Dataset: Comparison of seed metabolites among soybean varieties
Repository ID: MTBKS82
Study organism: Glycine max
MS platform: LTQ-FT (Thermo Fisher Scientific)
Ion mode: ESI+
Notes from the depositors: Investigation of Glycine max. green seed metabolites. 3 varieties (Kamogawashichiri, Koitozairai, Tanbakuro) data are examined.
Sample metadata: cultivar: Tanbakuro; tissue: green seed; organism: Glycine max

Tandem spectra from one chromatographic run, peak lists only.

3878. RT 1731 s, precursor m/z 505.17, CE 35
469.07 36
451.21 11
365.27 38
347.28 11
323.18 26
299.24 30
281.21 21
269.14 46
258.28 13
257.24 100

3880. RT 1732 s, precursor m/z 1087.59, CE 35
941.21 85
940.44 28
939.07 28
937.92 17
757.97 20
617.02 16
599.27 50
581.38 84
423.26 100
405.41 33

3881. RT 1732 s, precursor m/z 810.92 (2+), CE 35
1221.59 11
1164.64 19
793.39 10
788.67 10
787.87 10
737.62 24
736.66 100
722.72 18
681.06 13
680.11 59

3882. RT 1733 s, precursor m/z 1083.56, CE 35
937.12 100
811.10 10
756.64 20
745.08 17
739.05 18
613.27 46
581.02 37
473.16 12
455.24 51
437.36 22

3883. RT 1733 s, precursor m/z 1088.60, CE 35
941.09 100
940.17 14
763.12 15
760.69 13
617.01 17
599.23 25
582.35 36
581.32 77
423.29 52
405.44 21

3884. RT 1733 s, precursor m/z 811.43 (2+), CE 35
1165.60 21
1164.59 34
788.71 20
787.91 24
737.11 100
736.40 100
722.68 22
680.53 60
679.80 54
666.13 34

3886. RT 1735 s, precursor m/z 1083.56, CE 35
937.15 100
757.33 19
756.64 20
744.90 18
613.22 82
581.26 46
580.53 16
473.40 22
455.31 89
437.30 24

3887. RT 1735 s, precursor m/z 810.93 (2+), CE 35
1165.64 20
1164.63 32
788.59 15
787.95 19
737.05 93
736.35 82
722.68 21
681.01 18
680.03 100
666.16 27

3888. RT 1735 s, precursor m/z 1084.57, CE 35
938.18 13
937.09 100
756.89 22
613.17 30
598.91 13
595.13 14
581.17 26
473.24 14
455.17 35
437.44 23

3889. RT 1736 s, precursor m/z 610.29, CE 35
577.32 22
449.29 23
448.31 100
436.18 15
398.35 25
397.29 99
396.39 11
368.20 13
365.32 11
195.13 19

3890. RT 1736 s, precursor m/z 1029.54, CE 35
883.17 80
867.69 7
703.39 8
702.71 11
599.29 8
581.29 100
526.79 16
423.50 69
422.85 12
405.44 18

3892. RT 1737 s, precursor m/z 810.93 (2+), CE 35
1165.65 13
1164.66 20
788.84 15
787.89 13
737.56 26
736.66 100
723.11 11
680.56 37
679.87 39
666.14 20

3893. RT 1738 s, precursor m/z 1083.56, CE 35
937.03 100
921.76 17
756.85 26
613.30 84
599.01 27
595.25 56
581.04 76
455.44 80
437.32 23
379.42 15

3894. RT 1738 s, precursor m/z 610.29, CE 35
578.33 7
577.38 20
449.28 19
448.25 98
436.22 12
398.32 25
397.26 100
368.27 13
365.17 13
195.12 14

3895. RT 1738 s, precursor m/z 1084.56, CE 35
938.04 51
936.93 100
756.99 40
739.11 36
614.18 29
613.21 70
598.91 29
581.05 78
455.31 40
437.40 43

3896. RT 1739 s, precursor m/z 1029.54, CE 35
992.28 10
883.47 15
882.86 46
810.91 11
703.32 12
690.76 14
581.38 100
527.16 18
423.33 92
405.28 13

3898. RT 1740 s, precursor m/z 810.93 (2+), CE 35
1165.57 11
1164.61 21
1065.57 10
788.14 17
737.58 20
736.63 100
722.74 19
680.09 63
666.63 12
665.85 13

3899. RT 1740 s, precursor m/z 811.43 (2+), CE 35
1165.60 10
1164.63 21
788.15 15
737.55 26
736.64 100
722.71 15
680.52 35
679.91 41
666.58 9
665.84 8

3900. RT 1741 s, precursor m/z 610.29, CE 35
578.37 7
577.38 24
449.23 26
448.23 89
436.19 13
398.34 20
397.25 100
368.22 8
365.16 13
195.07 15

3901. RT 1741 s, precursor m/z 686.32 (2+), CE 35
1063.17 100
937.29 35
887.17 96
869.13 35
613.63 30
612.99 93
574.38 24
573.42 91
523.23 59
435.84 26

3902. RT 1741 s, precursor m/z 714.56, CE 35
697.48 7
696.37 100
601.55 2
600.49 2
599.54 2
598.58 6
574.45 4
573.55 14
551.98 2
534.49 13

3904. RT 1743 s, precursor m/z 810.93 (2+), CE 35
1221.63 15
1165.56 18
1164.66 30
787.83 14
737.10 95
736.33 88
722.62 25
681.02 16
680.10 100
666.07 24

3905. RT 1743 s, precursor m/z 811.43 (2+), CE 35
1165.54 19
1164.59 27
793.23 14
788.69 24
737.21 94
736.41 100
722.62 22
680.99 25
680.11 87
666.09 18

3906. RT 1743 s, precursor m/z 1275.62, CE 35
1195.31 35
1194.15 46
963.18 54
633.13 94
596.88 35
579.43 64
457.23 100
439.45 29
421.52 57
405.64 47

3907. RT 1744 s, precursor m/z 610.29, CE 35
577.33 22
449.29 25
448.28 97
436.15 15
398.35 23
397.25 100
368.25 9
365.13 14
236.24 8
195.12 16

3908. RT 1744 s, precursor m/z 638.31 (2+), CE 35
845.44 27
619.25 38
610.70 26
609.62 62
608.30 100
539.19 54
427.30 42
426.33 50
326.39 31
263.39 24

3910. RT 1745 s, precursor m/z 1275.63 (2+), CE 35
1858.80 11
1194.53 23
1113.55 14
1099.52 13
764.80 11
632.91 12
615.30 100
543.84 10
439.38 48
381.52 17

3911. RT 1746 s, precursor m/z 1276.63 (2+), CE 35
1194.63 77
1193.94 97
1185.95 39
813.33 57
633.06 50
615.31 100
597.35 44
457.35 59
439.32 63
421.36 40

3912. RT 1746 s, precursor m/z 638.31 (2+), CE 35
608.52 45
607.40 100
600.48 11
539.56 16
523.14 14
520.92 13
425.35 11
395.17 21
360.13 13
267.32 18

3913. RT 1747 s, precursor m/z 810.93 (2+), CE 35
1165.65 13
1164.57 16
788.15 19
737.59 17
736.64 100
722.71 18
680.98 12
680.12 55
666.56 11
665.85 11

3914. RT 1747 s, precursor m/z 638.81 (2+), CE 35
788.82 22
619.35 16
608.48 35
607.37 100
603.26 12
448.28 23
427.38 17
426.57 17
395.09 12
257.17 9

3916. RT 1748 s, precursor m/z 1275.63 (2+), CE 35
1193.62 61
1184.83 26
1106.23 26
1076.34 44
813.19 36
615.27 84
597.65 32
457.46 81
439.41 100
421.49 44

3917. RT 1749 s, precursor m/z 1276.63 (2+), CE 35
1194.68 91
1193.63 100
1185.09 44
936.76 35
812.98 77
615.26 86
597.35 50
457.22 32
439.38 33
421.44 36

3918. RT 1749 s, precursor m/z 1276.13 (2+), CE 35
1194.29 100
1185.00 34
813.07 16
633.06 18
615.28 45
597.43 32
579.41 28
457.40 30
439.33 47
421.55 27

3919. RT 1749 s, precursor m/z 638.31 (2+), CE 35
950.79 14
813.38 18
620.02 17
607.44 100
589.57 17
427.25 18
425.71 21
395.55 31
392.39 15
184.07 16

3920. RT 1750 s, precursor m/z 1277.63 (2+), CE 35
1195.02 23
1194.21 100
814.26 19
813.20 42
633.06 18
616.40 27
615.35 57
597.30 17
457.26 27
439.36 26

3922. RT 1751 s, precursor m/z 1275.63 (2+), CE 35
1193.61 17
1185.42 23
1095.45 26
936.87 22
615.17 38
597.26 35
457.42 64
439.54 100
421.40 35
387.50 19

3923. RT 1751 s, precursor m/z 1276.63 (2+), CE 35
1194.25 84
1193.44 38
1185.07 30
813.25 71
633.11 17
615.36 100
597.46 31
457.16 54
439.45 34
421.38 37

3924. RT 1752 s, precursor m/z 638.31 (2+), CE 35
966.40 32
813.26 89
621.18 39
607.30 100
527.24 68
525.56 21
524.28 17
451.31 38
354.21 26
196.93 15

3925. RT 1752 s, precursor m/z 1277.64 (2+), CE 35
1194.56 99
1185.24 57
1095.14 45
813.10 73
632.93 48
615.33 100
597.30 47
457.15 52
439.29 95
421.48 50

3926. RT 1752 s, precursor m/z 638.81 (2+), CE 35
814.36 28
608.41 31
607.39 100
561.10 14
530.90 19
428.36 25
425.43 21
395.38 15
337.52 18
311.04 15

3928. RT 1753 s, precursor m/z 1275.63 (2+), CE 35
1193.88 37
1094.50 23
651.05 23
633.12 27
615.43 72
597.31 89
457.33 67
439.37 100
421.48 62
403.54 27

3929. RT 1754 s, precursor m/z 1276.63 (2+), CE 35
1194.48 61
1193.79 98
1184.87 27
813.02 58
615.22 100
597.29 28
579.51 28
457.38 28
439.44 42
421.52 32

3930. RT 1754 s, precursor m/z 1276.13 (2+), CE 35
1194.62 87
1193.85 70
1185.47 52
1184.64 62
813.04 48
615.23 100
597.40 58
457.32 38
439.39 71
421.42 38

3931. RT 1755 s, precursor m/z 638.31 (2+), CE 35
945.49 16
813.38 49
620.32 28
607.43 100
513.53 14
426.49 14
395.28 16
393.16 15
365.36 14
255.26 14

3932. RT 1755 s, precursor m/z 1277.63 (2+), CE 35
1195.01 62
1194.26 83
1185.04 34
937.05 32
814.14 44
813.16 79
615.21 100
597.42 48
457.27 39
439.50 74

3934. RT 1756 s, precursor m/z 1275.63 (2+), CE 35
1194.33 41
1192.62 27
1187.11 25
1185.17 63
936.89 43
615.26 55
597.30 98
457.41 32
439.43 100
409.40 24

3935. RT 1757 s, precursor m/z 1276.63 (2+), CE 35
1194.56 56
1193.83 100
1184.93 64
1095.30 23
936.88 33
813.13 58
615.22 79
597.41 20
457.40 58
439.43 47

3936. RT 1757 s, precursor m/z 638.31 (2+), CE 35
608.52 8
607.34 100
562.89 8
538.55 15
531.59 12
526.48 15
525.45 12
398.51 7
296.19 9
238.33 10

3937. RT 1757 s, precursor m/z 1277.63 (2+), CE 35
1195.12 41
1194.29 88
1185.16 38
813.02 100
616.06 51
615.26 78
597.34 36
457.23 50
439.31 73
421.43 37

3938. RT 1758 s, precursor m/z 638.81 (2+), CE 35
620.36 21
613.50 10
608.24 15
607.31 100
527.57 40
509.63 12
501.56 17
435.77 10
395.29 22
391.80 18

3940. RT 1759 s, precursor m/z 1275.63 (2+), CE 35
1193.38 100
1184.16 46
615.49 95
597.51 50
579.43 38
571.34 31
565.76 41
457.56 47
439.41 70
421.48 84

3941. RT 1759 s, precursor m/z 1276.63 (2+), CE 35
1194.90 28
1194.24 66
1184.81 26
1094.58 38
813.14 43
632.98 54
615.33 100
457.31 53
439.36 58
421.26 25

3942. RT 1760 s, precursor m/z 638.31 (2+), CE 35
784.90 20
621.44 17
608.29 26
607.29 100
560.97 20
522.29 11
495.61 14
411.40 17
376.20 13
300.90 11

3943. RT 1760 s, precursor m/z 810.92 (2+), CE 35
1165.61 12
1164.59 20
1065.57 8
788.19 19
737.58 19
736.66 100
722.59 15
680.63 34
679.91 36
666.16 20

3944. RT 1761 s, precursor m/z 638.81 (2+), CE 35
820.94 21
621.25 11
613.45 14
608.48 29
607.38 100
563.19 14
545.20 14
527.75 10
425.16 11
341.22 14

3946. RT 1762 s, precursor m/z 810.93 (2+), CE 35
1165.61 14
1164.60 21
1065.50 9
788.60 10
787.95 9
737.58 18
736.64 100
722.66 14
680.18 65
666.10 18

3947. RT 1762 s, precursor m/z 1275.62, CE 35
1123.96 100
1117.48 27
996.29 51
935.49 48
929.20 34
840.44 23
633.06 49
624.78 72
615.58 38
597.49 60

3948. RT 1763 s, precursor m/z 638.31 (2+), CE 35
759.09 13
607.45 100
600.55 17
588.20 17
539.53 13
427.35 36
425.50 39
410.30 14
383.43 12
222.21 15

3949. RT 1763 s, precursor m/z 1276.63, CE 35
1193.90 47
1185.53 67
918.85 37
813.21 36
615.17 100
597.36 42
561.37 38
458.30 100
439.29 54
421.51 89

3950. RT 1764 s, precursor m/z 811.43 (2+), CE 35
1165.59 21
1164.62 28
788.71 14
787.96 16
737.09 100
736.38 88
723.19 15
680.56 49
679.83 57
666.13 25

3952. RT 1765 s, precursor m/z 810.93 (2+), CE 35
1165.70 9
1164.65 24
787.94 16
737.61 19
736.70 100
723.08 10
722.37 9
680.58 31
679.87 36
665.98 13

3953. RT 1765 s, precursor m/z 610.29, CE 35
577.38 20
449.27 20
448.26 100
436.18 12
398.25 22
397.29 90
368.25 12
365.23 12
236.14 8
195.17 15

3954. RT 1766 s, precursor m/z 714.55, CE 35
697.66 2
696.37 100
695.08 2
598.74 3
597.30 1
574.59 4
573.56 13
551.66 2
534.35 16
516.55 2

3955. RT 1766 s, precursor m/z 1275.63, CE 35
1253.97 14
1128.13 30
1101.74 93
704.02 23
623.04 56
615.40 54
597.39 93
435.54 100

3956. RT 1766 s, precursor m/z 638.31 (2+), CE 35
622.55 14
608.46 17
607.40 100
604.26 15
527.51 31
524.46 12
478.35 18
427.52 16
425.45 17
257.06 13

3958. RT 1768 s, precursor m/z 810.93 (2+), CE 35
1221.71 10
1165.67 14
1164.63 17
788.15 17
737.69 17
736.61 100
722.70 16
680.96 9
680.05 65
666.08 13

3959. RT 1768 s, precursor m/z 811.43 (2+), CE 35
1165.67 14
1164.58 20
788.19 19
737.59 21
736.62 100
723.13 11
681.11 14
680.11 62
666.55 11
665.88 11

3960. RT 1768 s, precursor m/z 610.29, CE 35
578.45 7
577.32 22
449.30 18
448.25 94
436.13 12
398.33 25
397.27 100
368.21 11
365.20 12
195.12 17

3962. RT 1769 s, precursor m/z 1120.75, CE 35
1103.54 9
1102.51 100
1101.44 21
1085.55 11
1084.62 15
1044.51 26
1043.59 11
893.37 13
666.34 35
665.49 33

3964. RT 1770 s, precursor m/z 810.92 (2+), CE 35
1165.67 14
1164.61 16
788.20 16
737.58 18
736.62 100
722.65 16
681.06 11
680.03 50
666.54 11
665.82 8

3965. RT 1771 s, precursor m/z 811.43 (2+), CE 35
1165.60 18
1164.60 28
788.66 17
787.90 21
737.12 100
736.38 90
722.62 29
680.59 54
679.80 59
665.89 15

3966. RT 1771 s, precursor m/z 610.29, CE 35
578.36 8
577.34 26
449.28 23
448.25 93
436.23 13
398.31 26
397.24 100
368.20 10
365.24 14
195.09 15

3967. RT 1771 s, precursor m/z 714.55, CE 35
697.54 3
696.35 100
600.43 1
599.65 2
598.47 2
597.53 1
574.52 4
573.43 11
552.07 3
534.35 14

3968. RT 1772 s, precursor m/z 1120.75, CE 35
1103.47 8
1102.46 100
1101.16 18
1084.84 10
1084.07 19
1044.56 30
893.47 11
666.34 51
665.33 41
647.50 7

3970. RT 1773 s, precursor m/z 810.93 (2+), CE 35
1165.66 14
1164.62 20
788.22 13
737.64 16
736.67 100
722.67 18
681.06 12
680.08 54
666.57 11
665.83 9

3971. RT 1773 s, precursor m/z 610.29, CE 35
578.45 7
577.39 23
449.32 18
448.25 80
436.18 14
398.28 20
397.25 100
368.22 7
365.38 9
195.16 14

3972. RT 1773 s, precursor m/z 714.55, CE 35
697.50 2
696.41 100
599.46 1
598.62 4
597.58 4
574.50 5
573.48 16
552.35 2
534.48 11
516.48 3

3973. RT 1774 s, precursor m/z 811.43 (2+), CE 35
1165.69 8
1164.68 14
1065.56 7
787.96 11
737.55 21
736.68 100
722.72 17
681.05 12
680.10 53
666.63 9

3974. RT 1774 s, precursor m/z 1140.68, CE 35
1123.71 11
1122.67 23
1121.70 35
1084.73 6
1083.63 25
1082.65 49
1081.61 100
1055.81 3
1053.60 5
1010.55 5

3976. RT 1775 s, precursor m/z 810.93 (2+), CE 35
1221.60 9
1165.62 13
1164.61 17
788.18 15
737.56 18
736.67 100
722.64 17
680.63 36
679.85 40
666.08 15

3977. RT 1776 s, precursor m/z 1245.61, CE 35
1136.26 68
1041.55 41
900.39 45
883.43 43
752.11 65
615.50 100
597.53 52
579.65 69
439.48 69
421.20 43

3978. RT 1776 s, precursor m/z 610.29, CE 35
578.36 9
577.32 20
449.27 25
448.29 96
436.22 14
398.23 24
397.19 100
368.17 12
365.26 13
195.08 16

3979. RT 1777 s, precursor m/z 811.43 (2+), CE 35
1165.54 17
1164.56 33
788.63 17
787.93 18
737.13 100
736.44 98
722.67 24
680.55 58
679.84 57
666.10 22

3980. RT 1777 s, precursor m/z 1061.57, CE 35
898.91 15
718.75 6
669.41 7
599.27 32
581.34 100
511.31 31
423.39 63
421.44 5
405.61 12
405.00 7

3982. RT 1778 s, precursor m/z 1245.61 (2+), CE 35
1718.81 34
1374.39 32
1304.88 48
1178.71 71
1094.68 27
783.24 40
633.46 29
615.34 78
597.44 100
439.47 74

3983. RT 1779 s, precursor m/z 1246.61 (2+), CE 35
1179.26 29
936.96 29
632.96 58
615.34 100
597.48 25
579.40 45
457.12 29
439.43 46
422.48 25
421.39 53

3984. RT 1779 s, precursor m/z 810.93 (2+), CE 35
1221.57 8
1165.62 13
1164.59 16
793.58 8
788.15 15
736.76 100
722.68 10
680.60 29
679.83 25
666.07 17

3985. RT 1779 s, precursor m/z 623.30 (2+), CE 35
607.44 100
591.26 5
491.21 5
427.33 5
413.32 20
412.19 7
411.32 14
395.45 8
381.36 5
379.49 8

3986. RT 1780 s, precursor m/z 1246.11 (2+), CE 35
1178.97 100
1169.32 78
1094.40 85
937.11 58
711.20 41
633.43 52
632.80 40
615.49 97
457.26 46
439.41 75

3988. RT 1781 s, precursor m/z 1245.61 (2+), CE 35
1178.89 100
1094.79 18
633.13 30
615.43 51
614.82 55
597.12 25
457.48 19
439.39 47
421.39 49
403.63 30

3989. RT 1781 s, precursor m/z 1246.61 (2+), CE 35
1178.71 27
1169.55 21
937.05 25
783.06 15
633.12 36
615.31 100
597.19 43
457.26 20
439.40 35
421.34 21

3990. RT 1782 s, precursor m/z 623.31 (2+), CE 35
648.53 6
607.34 100
605.40 6
593.36 16
413.38 52
412.44 6
411.48 29
395.44 21
379.38 6
354.32 7

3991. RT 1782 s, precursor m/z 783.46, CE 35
651.17 18
633.13 64
615.27 100
599.60 5
597.30 14
579.40 10
457.33 76
439.37 46
421.39 25
381.11 4

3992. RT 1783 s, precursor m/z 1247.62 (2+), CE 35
1179.55 51
1178.62 27
1112.78 28
936.85 61
634.06 34
632.89 31
616.28 31
615.34 100
457.17 47
439.50 72

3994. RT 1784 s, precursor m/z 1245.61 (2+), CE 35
1307.18 23
1178.78 30
1176.22 20
1156.51 29
1094.43 17
810.60 19
615.29 100
457.26 37
439.41 61
369.57 24

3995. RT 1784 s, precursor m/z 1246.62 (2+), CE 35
1179.33 77
1157.45 30
937.98 32
783.05 36
633.06 39
615.33 100
597.45 31
457.41 77
439.39 48
421.50 59

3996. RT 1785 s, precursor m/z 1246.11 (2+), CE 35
1179.37 71
1094.54 63
936.85 34
876.91 36
632.83 49
615.20 100
597.40 75
579.59 54
439.41 43
421.67 47

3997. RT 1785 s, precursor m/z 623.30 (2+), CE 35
739.63 6
607.33 100
605.29 8
593.41 9
592.49 5
413.39 32
411.35 30
395.39 22
381.19 5
195.28 7

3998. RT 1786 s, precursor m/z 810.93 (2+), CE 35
1221.69 16
1165.63 17
1164.62 26
788.69 18
737.12 90
736.35 89
722.63 25
681.17 21
680.15 100
666.61 20

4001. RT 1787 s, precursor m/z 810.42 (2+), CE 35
1165.58 17
1164.57 30
1065.52 16
788.11 26
737.09 100
736.38 99
722.78 27
681.12 18
680.10 84
666.19 29

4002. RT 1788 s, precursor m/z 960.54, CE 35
798.23 9
797.13 22
617.04 40
600.31 28
599.31 100
581.44 17
442.32 12
441.31 53
424.46 12
423.38 36

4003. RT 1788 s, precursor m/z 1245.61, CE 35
1057.65 35
980.41 60
961.49 29
810.87 49
675.76 22
614.89 30
597.45 57
579.39 100
487.43 14

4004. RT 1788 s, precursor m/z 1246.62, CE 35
1075.82 60
1041.58 44
861.56 32
812.52 48
808.38 22
615.30 30
597.21 58
579.08 71
439.04 100
386.67 23

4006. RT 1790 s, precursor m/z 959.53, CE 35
797.20 17
634.92 7
616.96 37
599.26 100
581.38 26
441.44 42
440.80 5
423.37 53
405.45 8
365.28 4

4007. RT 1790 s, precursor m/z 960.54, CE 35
797.16 22
635.10 9
617.23 31
600.32 24
599.30 100
581.44 21
442.39 12
441.30 44
424.42 9
423.37 43

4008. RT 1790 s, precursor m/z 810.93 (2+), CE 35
1221.60 8
1165.58 12
1164.62 22
788.49 14
737.48 24
736.62 100
722.63 12
681.05 9
680.14 56
666.59 9

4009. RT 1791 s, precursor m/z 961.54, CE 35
797.13 20
618.22 13
617.11 40
600.30 34
599.24 100
581.35 20
442.24 18
441.23 56
424.39 13
423.33 46

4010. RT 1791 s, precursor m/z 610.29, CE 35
577.30 19
449.30 21
448.24 95
436.19 12
398.29 22
397.23 100
368.36 12
365.24 10
236.11 9
195.13 15

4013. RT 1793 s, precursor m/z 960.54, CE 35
797.20 16
618.02 11
616.99 41
600.37 23
599.28 100
581.35 21
442.38 14
441.28 48
424.36 14
423.39 43

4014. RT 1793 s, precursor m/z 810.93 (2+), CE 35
1221.60 14
1165.60 18
1164.60 28
737.10 87
736.36 94
722.63 26
681.05 19
680.05 100
666.67 19
665.96 21

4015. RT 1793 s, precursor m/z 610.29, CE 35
577.30 24
449.25 24
448.26 95
436.14 15
398.31 26
397.32 100
368.25 10
365.20 14
236.15 9
195.14 18

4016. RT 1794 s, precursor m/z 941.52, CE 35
669.33 17
600.48 12
599.30 60
582.43 10
581.30 100
564.60 10
424.42 15
423.48 99
422.80 17
405.45 30

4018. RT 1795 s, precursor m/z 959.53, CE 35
797.17 20
779.22 5
635.07 6
616.98 40
599.28 100
581.44 31
441.35 41
440.70 4
423.41 61
405.59 9

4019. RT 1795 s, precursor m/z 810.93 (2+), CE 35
1165.56 20
1164.55 32
787.85 19
737.08 98
736.39 100
727.86 22
722.55 30
681.09 19
680.10 93
666.21 29

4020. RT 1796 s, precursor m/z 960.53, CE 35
797.12 23
634.89 18
617.66 10
616.92 35
600.22 37
599.26 100
581.33 26
441.39 49
424.36 14
423.51 45

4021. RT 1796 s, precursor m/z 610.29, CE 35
577.34 21
449.29 23
448.30 90
436.25 14
398.25 21
397.19 100
368.19 11
365.33 10
236.19 8
195.12 14

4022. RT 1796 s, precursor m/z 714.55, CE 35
697.35 3
696.39 100
601.57 2
599.54 2
598.45 4
574.66 3
573.57 11
552.21 2
534.37 13
516.60 2
